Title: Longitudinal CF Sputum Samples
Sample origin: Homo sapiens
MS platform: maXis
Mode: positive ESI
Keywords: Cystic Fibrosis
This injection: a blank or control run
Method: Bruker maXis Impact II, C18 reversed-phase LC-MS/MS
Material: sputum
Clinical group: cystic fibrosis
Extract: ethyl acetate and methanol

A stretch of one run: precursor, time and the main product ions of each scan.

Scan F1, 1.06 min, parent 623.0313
mz,intensity
540.006,100
623.035,83
477.995,41
413.979,40
393.972,29
415.970,19

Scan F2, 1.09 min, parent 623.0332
mz,intensity
623.028,100
540.010,96
477.987,40
558.017,35
393.969,29
456.000,29
475.986,25
331.950,21

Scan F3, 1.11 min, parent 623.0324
mz,intensity
540.009,100
623.030,79
558.020,49
475.988,32
413.975,22

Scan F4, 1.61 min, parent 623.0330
mz,intensity
623.034,100
540.005,94
477.987,58
558.014,43
475.990,24
415.970,23
541.002,22

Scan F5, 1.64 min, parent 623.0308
mz,intensity
540.008,100
623.024,42
558.018,31
477.992,25
475.990,18
393.976,17
415.980,13
457.986,12

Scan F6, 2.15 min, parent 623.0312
mz,intensity
540.007,100
623.031,95
558.021,70
475.994,66
477.992,41
415.976,28
351.958,25
289.946,21
478.986,20
541.006,19

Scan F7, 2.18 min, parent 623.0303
mz,intensity
623.025,100
540.006,91
477.991,68
393.969,56
558.017,51
455.990,45
475.990,24
413.974,24
373.960,21
331.951,19
493.978,18

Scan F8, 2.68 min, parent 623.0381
mz,intensity
623.034,100
540.009,96
455.995,34
558.014,31
475.991,24
331.953,20

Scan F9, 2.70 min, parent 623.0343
mz,intensity
540.007,100
558.016,55
623.026,43
477.999,41
331.949,26
125.990,18
475.995,18

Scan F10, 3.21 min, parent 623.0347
mz,intensity
540.007,100
623.032,72
558.015,34
455.994,30
393.966,22

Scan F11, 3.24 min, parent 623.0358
mz,intensity
623.032,100
540.006,100
477.988,49
413.974,43
455.985,41
331.950,39
541.012,30
558.017,27
393.972,25

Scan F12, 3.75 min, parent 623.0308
mz,intensity
540.008,100
623.038,80
558.027,54
477.999,46
393.966,40
541.005,38
455.985,31
349.964,25
475.991,24

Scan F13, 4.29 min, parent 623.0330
mz,intensity
540.010,100
623.029,76
475.998,48
477.989,43
558.016,34
393.977,32

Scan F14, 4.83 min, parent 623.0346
mz,intensity
623.031,100
540.012,77
477.991,50
475.991,33
415.968,30
558.017,26
331.952,26
309.123,25
541.010,23

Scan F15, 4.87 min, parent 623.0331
mz,intensity
540.006,100
623.036,85
477.988,55
558.015,45
541.008,37
540.053,26
223.089,25

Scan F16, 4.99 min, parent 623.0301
mz,intensity
540.010,100
623.035,90
477.985,64
558.019,39
413.986,38
457.984,33
475.991,32
393.975,29

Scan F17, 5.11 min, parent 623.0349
mz,intensity
623.039,100
540.006,81
477.995,61
558.023,43
267.081,28
509.708,28
413.975,22

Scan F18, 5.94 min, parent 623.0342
mz,intensity
540.004,100
623.037,84
393.971,29
121.059,27
305.144,26
293.131,23
477.994,22

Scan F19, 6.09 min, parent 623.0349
mz,intensity
540.004,100
623.030,87
323.152,40
267.119,35

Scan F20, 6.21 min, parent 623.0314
mz,intensity
540.006,100
623.039,82
477.990,36
455.986,33
351.958,31
393.978,27
558.009,24
123.038,22
413.980,20
251.092,20
137.052,18
331.960,18
209.077,18
95.080,16
307.152,16

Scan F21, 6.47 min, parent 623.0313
mz,intensity
540.006,100
623.032,90
477.988,55
123.040,46
351.188,34
393.967,29
181.077,24
293.133,24

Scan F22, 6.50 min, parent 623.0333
mz,intensity
623.035,100
209.078,46
540.000,41
558.027,34
413.976,32
475.991,26
237.106,25
477.985,22
307.150,22

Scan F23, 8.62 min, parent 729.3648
mz,intensity
184.072,100
137.054,15
339.294,11
311.149,10
237.106,7
123.040,7
255.119,6
392.293,6
221.113,5
331.224,5
251.129,5
109.095,5

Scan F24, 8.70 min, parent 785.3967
mz,intensity
184.072,100
605.549,41
603.535,10
185.074,9
606.557,8
123.038,8
181.084,8
95.082,6
339.291,6
352.280,5
209.075,5
265.253,4
313.161,4
109.099,4
193.081,4
341.300,4
146.978,4
599.499,4
99.042,4
223.094,4
97.058,3
267.268,3

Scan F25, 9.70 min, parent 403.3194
mz,intensity
403.319,100
401.305,6

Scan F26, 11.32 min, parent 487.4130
mz,intensity
487.415,100
485.398,12
123.039,12
209.082,6
255.124,5
137.055,5
485.361,5
181.083,4
195.095,4
165.055,3
109.097,3
125.092,3
113.059,3
183.055,3

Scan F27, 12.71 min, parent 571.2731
mz,intensity
123.039,100
569.493,43
237.109,42
137.055,41
295.149,32
181.083,32
193.083,25
195.097,25
211.091,24
255.122,24
209.077,23
197.077,21
325.165,21
313.167,21
267.122,20
251.126,17
221.113,16
293.138,16
295.120,15
279.127,15
183.063,15
309.133,15

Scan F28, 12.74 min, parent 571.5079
mz,intensity
571.509,100
123.037,25
569.493,18
255.119,12
121.059,11
137.055,11
209.076,10
311.147,10
237.108,9
267.122,9
195.100,9
197.077,8
329.163,8
251.126,8
295.147,8
179.065,8
193.082,8
181.082,7
179.102,7
283.117,7
207.099,6
211.094,5

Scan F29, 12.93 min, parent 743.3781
mz,intensity
184.072,100
123.039,35
195.098,20
137.054,17
255.120,17
183.059,16
181.084,16
385.187,14
605.550,14
329.156,14
179.103,12
311.146,12
209.077,12
179.069,12
295.152,12
193.081,11
267.118,11
253.142,10
124.997,9
185.074,9
237.106,9
251.125,9

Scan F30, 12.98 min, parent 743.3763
mz,intensity
184.072,100
123.038,30
223.095,25
181.082,22
605.554,20
137.053,17
385.183,16
251.127,16
255.124,14
209.079,14
183.064,14
153.047,12
253.106,12
165.051,11
267.121,11
329.157,11
193.080,10
325.163,10
239.125,10
237.106,9
235.130,9
293.173,9

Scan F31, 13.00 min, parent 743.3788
mz,intensity
184.072,100
123.038,31
137.055,26
181.085,24
197.077,21
251.124,17
329.160,17
255.117,16
193.083,16
381.187,15
741.618,15
385.183,15
209.075,15
369.186,14
605.549,14
195.098,13
295.152,13
237.110,12
399.198,12
163.069,11
235.128,11
121.061,11
